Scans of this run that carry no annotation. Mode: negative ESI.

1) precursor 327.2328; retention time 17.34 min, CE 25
75.0075 274
229.1965 211
283.2424 794
301.2362 292
327.2286 999

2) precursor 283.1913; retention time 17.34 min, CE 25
265.1808 184
283.1949 999

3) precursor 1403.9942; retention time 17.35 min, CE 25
103.8891 343
110.0235 324
138.1392 311
152.9956 450
171.9415 329
207.1308 374
255.2329 999
301.2166 417
391.2261 538
408.2822 364
673.4821 851
688.8392 324
842.9127 345
1403.9977 859

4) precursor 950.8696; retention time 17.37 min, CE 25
110.9374 872
165.1081 848
217.2023 917
231.2652 999
236.2510 853
264.0723 919

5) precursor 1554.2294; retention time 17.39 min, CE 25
78.9576 999
98.7449 517
107.2656 509
110.9389 607
230.6598 816
260.2559 574
896.3611 644
1393.1749 796

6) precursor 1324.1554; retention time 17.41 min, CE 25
106.0518 411
148.0285 444
148.0442 467
301.2099 999
436.1992 468
539.7249 443
751.7331 471
1131.9434 522
1288.8062 639

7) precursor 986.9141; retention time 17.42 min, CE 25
141.0619 471
144.9014 476
231.2720 427
302.2784 430
309.2794 999
311.2967 896
716.8062 451

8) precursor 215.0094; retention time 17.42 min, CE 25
182.8592 7
215.0093 999

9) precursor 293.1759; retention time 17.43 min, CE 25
193.1592 218
208.0647 122
220.1465 172
221.1543 692
236.1051 999
249.1854 104
293.1777 602

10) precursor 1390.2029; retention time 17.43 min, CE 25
122.9169 615
136.9299 665
161.8508 667
180.0522 667
229.9947 999
301.2257 711
429.4052 736
855.7784 807
909.6099 807
1287.3295 759

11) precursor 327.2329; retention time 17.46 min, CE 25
75.0077 160
168.0675 128
283.2444 643
301.2095 289
301.2452 159
327.2293 999

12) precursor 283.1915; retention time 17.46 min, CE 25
110.9455 414
136.0637 280
221.1909 318
230.1902 405
239.2004 356
265.1793 999

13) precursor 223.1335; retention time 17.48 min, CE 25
87.0061 88
105.0371 90
146.8974 473
161.8842 481
162.8927 881
179.0702 155
179.1068 271
181.1224 192
190.8879 686
197.0604 112
223.1333 999

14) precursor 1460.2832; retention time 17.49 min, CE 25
200.8912 654
221.1868 787
301.2182 999
404.1866 721
661.5415 734
890.0023 915

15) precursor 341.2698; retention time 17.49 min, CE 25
75.0077 999
103.8692 160
110.9383 215
158.9743 300
222.8408 226
239.0408 375
281.0879 450
283.2643 234
297.2427 702
299.0990 155
301.2256 936
313.2344 168
341.2710 296

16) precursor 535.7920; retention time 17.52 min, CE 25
133.1440 523
153.1173 568
195.1198 547
231.8172 585
301.2334 907
329.7874 999
387.3170 746
448.9309 641
474.4058 569

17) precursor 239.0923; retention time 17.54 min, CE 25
94.0578 139
102.9556 999
195.1026 244
195.1384 786
195.1734 209
206.9415 127
221.1182 182
223.0276 229
239.0924 700

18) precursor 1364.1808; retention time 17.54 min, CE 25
113.1192 766
231.2805 999
301.2355 787
597.0220 822
809.3823 973
1160.8979 830

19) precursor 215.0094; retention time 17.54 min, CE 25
182.8598 8
215.0092 999

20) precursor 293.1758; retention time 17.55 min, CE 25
193.1589 155
208.0645 112
220.1468 169
221.1543 683
236.1049 999
249.1860 88
293.1777 630

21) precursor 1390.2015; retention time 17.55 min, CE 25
168.0422 588
301.2119 999
355.3217 558
435.2612 513

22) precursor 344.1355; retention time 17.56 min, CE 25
125.9969 679
144.9010 719
168.0488 849
208.0650 999
286.7531 704

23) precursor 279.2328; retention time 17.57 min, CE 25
194.0478 22
279.2328 999

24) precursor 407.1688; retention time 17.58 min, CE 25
112.9843 298
138.2252 169
150.7261 182
209.3921 205
301.2187 999

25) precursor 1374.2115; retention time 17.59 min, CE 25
159.8891 151
257.9945 151
301.2186 999
417.2870 180
481.2998 166
712.2836 207

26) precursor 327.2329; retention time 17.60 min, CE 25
75.0074 118
96.8771 89
201.8792 106
283.2423 505
301.2197 311
327.2299 999

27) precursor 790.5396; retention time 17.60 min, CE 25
162.8883 75
255.2312 143
283.2691 506
327.2323 999
480.3083 113
589.0434 89
790.5435 578

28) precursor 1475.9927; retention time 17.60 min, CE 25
78.9578 331
147.8734 160
149.8575 197
152.9949 358
231.1465 192
275.7052 175
279.2339 999
415.2274 448
695.4633 182
723.5027 208
750.7361 171
1475.9807 731

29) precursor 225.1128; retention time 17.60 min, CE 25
99.9247 162
141.9117 128
148.8997 186
163.1126 118
164.8950 203
168.0625 96
181.0851 178
181.1224 174
192.8906 258
207.1023 209
225.1126 999

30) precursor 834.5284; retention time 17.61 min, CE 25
168.0575 188
221.8558 220
283.2650 999
301.2237 279
303.2334 905
437.2676 271
497.8630 203
747.4863 320
766.5331 526

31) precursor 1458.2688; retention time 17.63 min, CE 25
110.9477 866
141.0624 777
248.0279 703
289.7117 938
415.7654 833
721.7802 982
1067.5232 999

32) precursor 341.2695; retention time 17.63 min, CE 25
75.0076 999
158.9747 217
168.0481 146
222.8408 369
239.0410 512
281.0879 540
283.2646 201
297.2442 508
301.2144 448
341.2708 357

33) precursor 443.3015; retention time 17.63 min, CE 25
113.0232 999
197.2357 351
273.6967 240
301.2037 791
301.2442 496
322.1006 339
376.0867 275
443.3024 420

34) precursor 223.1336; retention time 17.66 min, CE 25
137.1446 107
146.8976 360
161.8842 532
162.8924 763
176.8363 111
179.1076 267
181.1231 237
190.8879 511
223.1336 999

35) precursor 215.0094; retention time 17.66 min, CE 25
182.8589 13
215.0093 999

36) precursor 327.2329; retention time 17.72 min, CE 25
75.0076 203
86.9948 115
110.1500 100
110.9483 160
115.1361 113
150.1660 97
281.2821 117
283.2429 717
285.8679 110
301.2098 308
313.1249 122
327.2301 999

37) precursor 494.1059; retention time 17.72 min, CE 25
172.1261 63
220.8523 98
221.1310 68
222.8496 244
263.7839 74
456.1335 566
458.1306 999
488.2303 71
494.1055 674

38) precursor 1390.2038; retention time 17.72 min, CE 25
110.9412 502
226.8170 999
301.2352 676
350.2984 319
736.4411 347
978.1469 426

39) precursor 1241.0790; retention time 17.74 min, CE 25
110.9524 282
124.9698 252
174.0951 258
279.2335 665
303.2329 999
368.1272 281
415.3284 294
651.2366 293
750.1942 315
801.1677 267

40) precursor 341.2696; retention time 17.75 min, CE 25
75.0075 999
77.8759 154
115.9197 235
221.9529 186
222.8419 239
239.0405 502
281.0886 515
283.2656 387
297.2443 875
301.2283 603
341.2711 389

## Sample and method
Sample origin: Mus musculus
Instrument: Thermo Q Exactive Plus Orbitrap
Preparation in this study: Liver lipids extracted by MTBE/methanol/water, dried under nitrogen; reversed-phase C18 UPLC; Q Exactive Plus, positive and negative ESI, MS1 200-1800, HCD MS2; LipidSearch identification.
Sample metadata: treatment: 24 h fasting, no NAC; material: liver; genotype: wild type; method: negative mode, reversed phase C18; chromatography: Reversed phase; ACQUITY UPLC CSH C18 (100 x 2.1mm,1.7um)
Title: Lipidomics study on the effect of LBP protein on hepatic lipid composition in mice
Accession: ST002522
